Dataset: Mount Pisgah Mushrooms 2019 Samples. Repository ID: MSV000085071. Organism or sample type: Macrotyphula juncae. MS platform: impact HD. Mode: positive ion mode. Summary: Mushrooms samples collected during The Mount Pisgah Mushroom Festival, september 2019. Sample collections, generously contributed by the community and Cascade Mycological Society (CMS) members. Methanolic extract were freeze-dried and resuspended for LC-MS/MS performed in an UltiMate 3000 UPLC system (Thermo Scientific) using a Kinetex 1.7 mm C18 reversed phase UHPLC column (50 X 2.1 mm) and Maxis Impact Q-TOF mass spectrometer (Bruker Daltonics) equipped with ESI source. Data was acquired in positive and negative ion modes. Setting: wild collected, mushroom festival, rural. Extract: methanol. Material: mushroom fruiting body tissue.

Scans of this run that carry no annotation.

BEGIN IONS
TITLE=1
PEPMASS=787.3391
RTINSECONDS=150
787.3381 100
257.1000 94
131.0580 80
531.2272 47
387.1801 44
275.1113 44
405.1909 32
513.2164 26
661.3042 26
113.0453 18
127.0152 16
226.1026 15
369.1688 14
86.0314 14
149.0704 13
532.2308 13
114.0295 12
258.1015 11
388.1820 9
229.1030 9
383.1380 9
212.0749 9
662.3060 8
239.0874 8
514.2190 8
643.2923 6
406.1935 6
276.1133 6
END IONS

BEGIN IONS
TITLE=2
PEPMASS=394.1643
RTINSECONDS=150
127.0150 100
131.0580 81
99.0170 69
257.1005 27
114.0293 26
86.0316 23
387.1810 21
120.0555 15
275.1108 15
149.0708 14
379.1427 13
109.0015 9
226.1046 8
116.0451 7
113.0457 7
212.0777 7
81.0040 6
280.1069 6
229.1023 6
86.0678 6
261.1447 6
243.1294 6
244.1153 6
132.0620 6
388.1842 5
369.1708 5
233.1498 5
185.1462 5
END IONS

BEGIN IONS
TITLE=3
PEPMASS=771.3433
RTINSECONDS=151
771.3431 100
515.2321 50
371.1851 41
196.0790 40
259.1153 31
257.0997 29
241.1043 28
497.2211 26
131.0580 26
645.3080 23
389.1962 20
115.0617 14
387.1804 13
516.2339 12
367.1425 12
372.1857 11
127.0157 11
353.1722 9
86.0320 9
275.1104 9
646.3101 8
210.1078 8
627.2979 7
498.2224 7
354.1613 6
513.2165 6
531.2275 6
113.0470 6
END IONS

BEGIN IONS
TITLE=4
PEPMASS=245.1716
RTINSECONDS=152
86.0682 100
231.0735 43
203.0770 18
175.0444 16
70.0352 15
77.0084 11
142.0090 9
84.0165 9
227.0596 8
202.0713 8
232.0768 7
204.0782 7
130.0404 7
169.0496 7
172.0549 7
146.0954 6
112.0606 6
119.0569 6
99.0166 6
185.0608 6
199.0338 6
225.0494 6
115.0275 6
132.0793 5
174.0369 5
188.0592 5
215.0687 5
END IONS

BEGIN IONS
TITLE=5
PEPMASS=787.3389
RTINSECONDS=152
787.3392 100
229.1021 43
387.1812 43
531.2289 40
257.0995 39
513.2169 37
383.1380 29
131.0587 24
405.1900 23
275.1125 19
661.3048 16
86.0316 13
532.2310 13
369.1697 12
643.2923 12
239.0875 12
769.3268 10
127.0153 9
370.1512 9
388.1831 9
114.0301 8
770.3274 8
514.2184 8
230.1064 7
211.0927 7
355.1416 7
495.2086 7
485.2256 7
END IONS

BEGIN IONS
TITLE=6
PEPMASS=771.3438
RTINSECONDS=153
771.3415 100
515.2305 36
497.2208 35
371.1847 34
196.0792 27
229.1038 27
389.1946 24
259.1159 22
645.3083 17
387.1780 17
367.1409 17
469.2262 12
498.2245 11
516.2352 11
241.1041 10
257.0994 10
213.1056 10
86.0319 10
275.1118 9
513.2189 9
243.0264 9
70.0357 8
392.0919 7
470.2284 6
627.2963 6
212.0761 6
646.3219 6
214.1034 6
END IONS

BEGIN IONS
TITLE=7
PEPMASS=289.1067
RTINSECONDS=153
170.0765 100
216.0856 27
180.0615 25
168.0607 19
210.0745 11
171.0797 10
156.0592 9
182.0778 9
272.0797 8
226.0711 8
146.0958 8
86.0683 6
198.0732 6
155.0505 5
212.0529 5
146.0380 5
181.0671 5
184.0569 4
END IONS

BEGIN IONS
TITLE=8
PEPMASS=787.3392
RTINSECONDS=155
787.3417 100
275.1112 55
531.2274 38
257.0988 37
387.1823 36
229.1035 32
131.0583 31
405.1901 30
513.2167 28
661.3028 20
369.1674 15
212.0782 13
370.1578 12
239.0870 11
383.1357 10
532.2260 10
149.0702 9
276.1141 9
662.3080 9
354.1565 9
114.0297 8
643.2996 8
371.1922 8
769.3304 8
261.1438 7
388.1664 7
535.2577 7
226.1031 7
END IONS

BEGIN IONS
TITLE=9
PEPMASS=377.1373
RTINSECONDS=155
243.0729 100
375.1267 58
377.1364 31
172.0676 16
329.1198 13
244.0761 9
216.0605 8
200.0633 7
198.0477 6
331.1330 5
359.1257 5
86.0688 4
END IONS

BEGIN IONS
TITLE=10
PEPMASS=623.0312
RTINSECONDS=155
623.0316 100
540.0040 73
477.9846 30
558.0157 22
475.9900 15
393.9636 13
455.9821 12
415.9664 10
413.9706 10
331.9446 8
541.0065 7
457.9778 5
353.9471 5
289.9306 4
351.9510 4
478.9836 4
END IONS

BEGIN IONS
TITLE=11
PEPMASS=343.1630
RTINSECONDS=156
343.1634 100
213.0496 39
86.0679 17
146.0946 16
227.0633 14
70.0353 10
325.1104 10
155.0585 10
223.0313 10
102.0280 9
84.0511 8
110.0450 6
199.1611 6
229.0998 6
268.0476 6
116.0453 6
325.1556 6
129.0805 5
120.0546 5
144.0470 5
209.0680 5
269.0493 5
240.0495 5
130.0608 5
231.0565 5
341.1551 5
155.0966 4
206.0332 4
END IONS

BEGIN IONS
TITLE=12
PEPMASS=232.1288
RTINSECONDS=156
117.0452 100
145.0797 73
91.0267 72
197.0879 71
105.0076 57
172.0921 55
129.0455 55
155.0639 44
115.0284 41
155.0406 39
143.0634 39
130.0525 37
213.0488 37
145.0412 36
232.1303 34
173.0767 33
128.0381 33
153.0487 27
215.0978 26
105.0438 22
142.0432 22
170.0781 17
198.0904 16
131.0621 13
154.0530 13
131.0295 12
70.0341 12
144.0361 11
END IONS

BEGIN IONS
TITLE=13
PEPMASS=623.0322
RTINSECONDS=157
623.0311 100
540.0040 76
477.9848 26
558.0155 23
475.9909 15
393.9631 14
455.9832 13
541.0053 12
413.9690 10
415.9669 9
331.9441 6
351.9521 6
289.9301 6
478.9842 4
457.9792 4
END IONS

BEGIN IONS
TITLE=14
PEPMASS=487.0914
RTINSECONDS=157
139.9934 100
243.0281 49
372.1304 36
167.9904 29
272.1490 28
485.2149 28
251.0500 24
485.2493 22
86.0673 21
201.1062 21
116.0462 20
70.0349 18
169.1144 18
120.0567 16
169.0229 16
484.2123 15
129.0786 14
197.0171 14
187.0901 13
197.1112 13
215.0327 13
259.1182 13
185.1474 11
354.1168 11
143.0957 10
266.0978 10
72.0490 10
298.1297 10
END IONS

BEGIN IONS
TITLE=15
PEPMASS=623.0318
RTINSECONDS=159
623.0307 100
540.0038 82
477.9851 26
558.0157 24
475.9890 15
393.9626 15
455.9828 14
415.9677 10
413.9711 9
541.0048 9
331.9439 7
351.9507 7
457.9762 4
289.9306 4
287.9369 4
END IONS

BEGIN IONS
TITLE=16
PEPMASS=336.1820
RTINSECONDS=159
120.0563 100
143.0944 67
180.0831 39
336.1827 24
110.0453 22
180.0595 21
166.0662 19
121.0605 13
132.0576 13
72.0494 12
99.0172 11
207.0969 10
192.0828 10
171.0920 9
135.0220 9
144.0989 9
87.0258 8
84.0526 8
86.0689 8
144.0782 8
225.1078 8
130.0437 8
112.0626 7
95.0225 7
153.0362 6
105.0420 6
242.0410 6
191.0968 6
END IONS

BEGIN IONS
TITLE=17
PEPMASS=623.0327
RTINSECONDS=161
623.0313 100
540.0040 89
477.9848 29
558.0140 25
475.9890 18
455.9822 17
393.9634 16
413.9702 10
331.9442 10
415.9671 10
541.0067 9
351.9485 6
289.9329 4
457.9743 4
242.0993 4
END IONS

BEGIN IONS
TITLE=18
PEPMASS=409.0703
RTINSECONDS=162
299.0437 100
317.0551 89
271.0474 62
300.0471 16
274.0926 15
318.0587 12
272.0494 10
274.0331 9
243.0512 9
120.0555 8
327.0389 6
301.0580 6
245.0307 5
253.0355 5
303.0398 5
289.0591 5
275.0960 4
END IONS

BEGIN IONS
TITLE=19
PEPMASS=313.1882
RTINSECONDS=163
311.1725 100
86.0677 68
313.1875 60
157.1132 48
130.0607 15
116.0457 15
70.0348 12
253.1525 8
156.0598 7
188.0549 7
268.0768 7
120.0577 7
182.0416 6
100.0121 6
136.9997 6
238.1144 6
158.0686 5
144.0788 5
240.0484 5
153.0466 5
264.0572 5
165.0524 5
98.0712 5
167.0568 5
216.0567 5
137.0429 5
208.0705 5
109.9667 4
END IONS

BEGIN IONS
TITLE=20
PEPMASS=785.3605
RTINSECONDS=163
785.3589 100
273.1324 95
529.2471 51
257.0992 34
131.0579 33
196.0795 26
659.3226 23
403.2111 20
371.1839 19
497.2184 19
241.1019 17
289.1271 17
530.2501 16
127.0147 15
367.1412 14
274.1352 13
115.0619 13
660.3268 12
387.1806 12
513.2161 10
242.1014 10
86.0305 10
113.0455 9
163.0891 9
258.1032 7
353.1728 7
404.2173 7
229.1036 7
END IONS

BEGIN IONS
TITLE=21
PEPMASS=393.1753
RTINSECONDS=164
375.1476 100
127.0153 50
376.1333 48
315.1237 36
288.1122 34
99.0161 31
316.1087 29
164.0499 28
361.1315 22
297.1094 21
303.0623 21
196.0793 19
273.1309 19
298.0979 19
329.1356 17
276.1135 17
196.0423 17
131.0579 17
70.0351 16
358.1220 16
245.1097 15
178.0294 14
130.0625 14
269.1160 13
115.0607 13
347.1504 12
246.0281 11
272.0821 11
END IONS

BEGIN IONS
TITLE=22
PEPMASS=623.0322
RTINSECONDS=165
623.0323 100
540.0045 80
558.0146 28
477.9865 26
455.9839 16
475.9906 15
393.9649 15
284.1117 13
413.9724 11
399.1790 9
415.9678 9
541.0074 9
331.9448 9
351.9510 7
289.9319 5
457.9784 5
353.9467 4
478.9818 4
155.0605 4
END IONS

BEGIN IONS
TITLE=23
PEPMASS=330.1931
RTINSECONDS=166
86.0680 100
173.1091 37
132.0787 35
129.0792 29
219.1171 21
84.0514 19
163.0655 16
201.1056 9
199.1636 8
259.1554 6
120.0584 5
69.0394 4
85.0546 4
217.1370 4
END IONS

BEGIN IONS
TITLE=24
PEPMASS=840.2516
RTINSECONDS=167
566.1295 100
567.1318 31
538.1337 29
840.2501 26
584.1403 12
714.2190 11
539.1359 8
564.1348 7
568.1334 6
END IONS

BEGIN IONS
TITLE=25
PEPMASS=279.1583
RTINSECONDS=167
120.0562 100
86.0673 34
103.0281 13
166.0664 9
218.0884 6
163.0030 6
236.0564 5
70.0324 5
261.1053 4
150.9583 4
END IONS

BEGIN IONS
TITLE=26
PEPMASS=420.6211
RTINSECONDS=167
127.0153 100
99.0172 74
320.0954 15
120.0562 12
109.0020 12
86.0674 10
144.0426 10
223.0356 10
322.1122 10
284.0547 9
266.0435 8
366.1017 8
251.0195 8
241.0454 7
318.0800 7
184.9859 7
256.0603 7
267.0324 6
239.0302 6
269.0453 6
100.0208 6
309.1305 6
128.0193 5
125.0723 5
282.0403 5
264.0269 5
221.0215 5
278.0477 5
END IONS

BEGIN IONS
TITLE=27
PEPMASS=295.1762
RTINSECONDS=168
295.1763 100
293.1615 28
293.1171 10
248.1086 3
129.0785 2
276.1023 2
135.0581 1
127.0874 1
105.0470 1
156.0623 1
70.0325 1
181.0398 1
166.9945 1
84.0527 1
250.1151 1
125.0712 1
147.0953 1
239.0786 1
93.0424 1
277.0831 1
121.0626 1
110.9508 1
END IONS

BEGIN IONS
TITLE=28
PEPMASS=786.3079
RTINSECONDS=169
242.0992 100
368.1377 26
642.2633 16
275.1108 14
516.2265 12
243.1015 11
498.2169 9
224.0873 7
660.2708 7
786.3091 7
131.0576 7
624.2508 6
127.0153 6
643.2641 5
369.1386 5
196.0911 4
226.1012 4
END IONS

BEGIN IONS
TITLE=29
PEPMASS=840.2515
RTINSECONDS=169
566.1296 100
840.2512 31
714.2187 29
567.1322 28
538.1340 26
584.1422 14
539.1408 12
568.1353 8
565.1028 7
715.2137 7
447.2048 6
537.1016 6
837.2314 5
713.1906 5
440.0902 5
564.1257 5
377.2118 5
585.1554 4
END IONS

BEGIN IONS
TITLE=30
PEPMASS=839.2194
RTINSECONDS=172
839.2211 100
565.0972 86
713.1872 57
537.1011 50
566.1062 31
695.1746 30
714.1940 15
538.1061 13
696.1805 13
583.1066 10
837.2294 8
354.0416 8
584.1389 8
582.1272 6
567.1138 6
563.1050 5
457.0769 5
569.1379 5
651.1860 5
678.1486 5
539.1175 4
715.1960 4
711.1924 4
267.0284 4
523.1327 4
697.1801 4
793.2078 4
END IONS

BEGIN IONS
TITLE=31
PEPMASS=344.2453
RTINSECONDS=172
86.0678 100
144.0790 54
185.1469 48
129.0777 38
84.0521 36
137.0000 28
132.0781 24
72.0508 23
174.9495 16
245.1697 16
161.1080 15
158.9749 14
280.0831 13
198.1095 13
229.1414 12
210.9745 11
176.9862 11
173.1091 10
192.9624 9
100.0858 9
156.0810 9
229.0229 9
70.0346 8
199.1641 8
233.1377 8
213.1447 7
231.1546 7
186.1510 7
END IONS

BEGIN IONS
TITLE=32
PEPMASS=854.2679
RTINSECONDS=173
566.1295 100
538.1343 30
567.1322 29
854.2665 17
598.1561 10
728.2333 10
539.1351 8
564.1335 7
568.1321 6
END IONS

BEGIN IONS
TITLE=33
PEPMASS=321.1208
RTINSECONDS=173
321.1198 100
319.1055 71
120.0569 12
277.0837 9
289.1098 5
144.0408 5
203.0249 5
146.0737 5
128.0391 5
143.0640 5
91.0268 4
70.0350 4
187.0557 4
219.0170 4
93.0418 4
278.0808 4
117.0441 4
72.9981 3
125.0719 3
235.0161 3
130.0250 3
107.0586 3
116.9626 3
186.0434 3
319.1796 3
112.0572 3
168.0604 3
110.0454 3
END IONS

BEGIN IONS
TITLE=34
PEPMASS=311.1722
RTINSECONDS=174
311.1723 100
293.1598 5
160.9851 4
176.9803 4
148.9830 3
139.0528 3
204.9771 2
120.0559 2
178.9963 2
145.0072 2
132.9867 2
91.0269 1
128.0389 1
138.9624 1
135.0229 1
97.0005 1
133.0415 1
147.0063 1
147.0203 1
107.0220 1
173.0037 1
120.9859 1
206.9916 1
175.0014 1
117.0075 1
105.0425 1
188.9833 1
115.0301 1
END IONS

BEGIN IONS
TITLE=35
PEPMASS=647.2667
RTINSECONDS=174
264.1096 100
236.1133 26
100.0851 26
265.1126 17
137.0002 10
335.1010 8
335.0099 6
396.1603 5
221.0319 5
338.1950 5
237.1155 4
END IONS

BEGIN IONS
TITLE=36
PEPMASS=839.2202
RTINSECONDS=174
839.2203 100
565.0994 65
713.1851 60
537.1017 55
695.1765 38
714.1899 27
566.1096 21
696.1766 16
538.1046 13
583.1081 10
354.0417 9
584.1401 9
582.1183 9
569.1377 8
711.1924 7
539.1041 7
837.2263 6
457.0787 5
567.1360 5
334.0710 5
563.1024 5
283.0264 4
267.0252 4
649.1766 4
252.0252 4
651.1733 4
652.1858 4
296.0233 3
END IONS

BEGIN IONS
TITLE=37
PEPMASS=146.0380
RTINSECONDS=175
91.0265 100
118.0401 68
117.0325 60
92.0300 7
119.0442 6
89.0111 5
146.0387 4
90.0165 4
END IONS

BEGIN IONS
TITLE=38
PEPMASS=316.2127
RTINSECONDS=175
158.0969 100
146.0954 27
143.0964 22
86.0680 15
98.0692 14
72.0506 12
159.0998 7
192.9624 5
105.0435 5
90.0259 5
174.9520 5
210.9744 4
END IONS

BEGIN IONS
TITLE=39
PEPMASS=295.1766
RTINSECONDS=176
295.1766 100
160.9857 40
176.9811 39
120.9864 26
148.9830 25
117.0093 18
147.0216 16
147.0040 16
173.0045 15
145.0070 13
132.9874 13
123.0014 13
178.9956 12
89.0093 12
138.9617 11
177.9869 10
151.0003 9
202.9975 8
102.0198 8
191.0150 8
208.9948 7
175.0030 7
133.9954 7
173.9953 7
135.0190 7
118.0167 6
204.9796 6
163.0174 6
END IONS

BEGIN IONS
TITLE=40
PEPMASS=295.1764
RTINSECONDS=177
295.1764 100
100.0844 1
160.9856 1
176.9812 1
120.0568 1
120.9857 1
150.9986 1
91.0250 1
148.9845 1
205.0357 1
89.0127 1
108.9860 1
147.0033 1
130.0187 1
128.0366 1
190.9833 1
249.1421 1
133.9939 1
152.9951 1
227.0000 1
102.0665 1
146.0953 1
145.0040 1
165.0001 1
203.0133 1
236.1154 1
109.0758 1
121.0750 1
END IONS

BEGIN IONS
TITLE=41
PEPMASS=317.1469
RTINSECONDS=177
317.1471 100
158.0966 84
102.0284 6
185.0988 6
159.1006 5
98.0701 5
143.0947 4
120.0554 3
144.0800 3
END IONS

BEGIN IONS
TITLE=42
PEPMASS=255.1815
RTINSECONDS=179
125.0719 100
151.0897 17
107.0595 16
105.0453 15
126.0766 13
111.0563 10
133.0775 10
93.0427 8
145.0830 7
137.0737 7
79.0244 6
85.0353 6
69.0040 6
152.0943 6
119.0603 5
109.0750 5
149.1107 5
149.0745 5
135.0945 5
177.1071 4
138.0293 4
139.0871 4
147.0972 4
131.0612 4
109.0369 4
END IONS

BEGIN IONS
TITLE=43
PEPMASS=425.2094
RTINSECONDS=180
425.2090 100
293.1599 3
120.0562 2
277.1650 2
423.2458 2
267.1398 1
183.1326 1
295.1757 1
155.0962 1
125.0735 1
100.0861 1
219.1131 1
110.0459 1
268.1438 1
216.1043 1
127.0162 1
166.0651 1
309.1163 1
84.0141 1
406.1888 1
86.0668 1
211.1277 1
295.1286 1
70.0356 1
294.1587 1
103.0226 1
END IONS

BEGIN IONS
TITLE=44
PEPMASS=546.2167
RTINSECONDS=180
137.0005 100
146.0954 69
282.1219 18
100.0847 10
269.0525 8
414.1704 6
267.1429 6
147.0993 6
138.0030 5
END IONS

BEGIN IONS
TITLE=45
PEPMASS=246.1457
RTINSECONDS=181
214.1168 100
70.0341 57
246.1451 46
155.0633 17
145.0544 13
215.1193 13
172.0923 11
91.0262 9
103.0279 8
115.0296 7
71.0370 6
125.0713 5
156.0678 5
109.0377 4
84.0504 4
END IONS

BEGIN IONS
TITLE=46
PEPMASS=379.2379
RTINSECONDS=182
377.2222 100
379.2367 27
END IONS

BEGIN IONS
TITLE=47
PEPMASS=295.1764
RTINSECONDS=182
293.1598 100
295.1760 52
137.0009 31
144.0218 26
210.9765 17
264.0634 17
192.9644 13
107.0593 11
120.0561 10
130.9769 10
146.0956 9
163.0159 8
174.9470 8
228.9827 8
100.0837 8
175.1021 7
93.0425 7
172.0581 7
115.0289 7
202.0649 7
81.0400 6
293.1260 6
95.0579 6
130.0405 6
241.0444 5
213.0521 5
151.0896 5
94.9795 5
END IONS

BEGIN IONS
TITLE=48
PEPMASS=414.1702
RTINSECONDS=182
137.0006 100
146.0955 57
100.0853 18
138.0041 7
END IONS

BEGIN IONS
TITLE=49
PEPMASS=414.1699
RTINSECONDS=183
137.0006 100
146.0955 48
100.0852 21
138.0045 8
END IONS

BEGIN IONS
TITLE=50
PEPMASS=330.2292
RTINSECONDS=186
86.0681 100
157.1126 73
146.0953 56
185.1092 6
217.1382 5
147.0979 4
END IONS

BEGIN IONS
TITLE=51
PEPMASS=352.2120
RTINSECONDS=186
352.2116 100
120.0556 9
180.0807 6
86.0696 4
247.9213 3
100.0838 3
85.0367 3
214.9875 3
245.0991 3
84.0533 3
232.9968 3
186.9877 3
145.0816 2
269.0147 2
335.2126 2
143.0941 2
154.0677 2
157.0849 2
70.0345 2
159.0968 2
209.0638 2
251.0066 2
71.0230 2
227.1087 2
265.1053 2
107.0622 2
163.0238 2
197.0359 2
END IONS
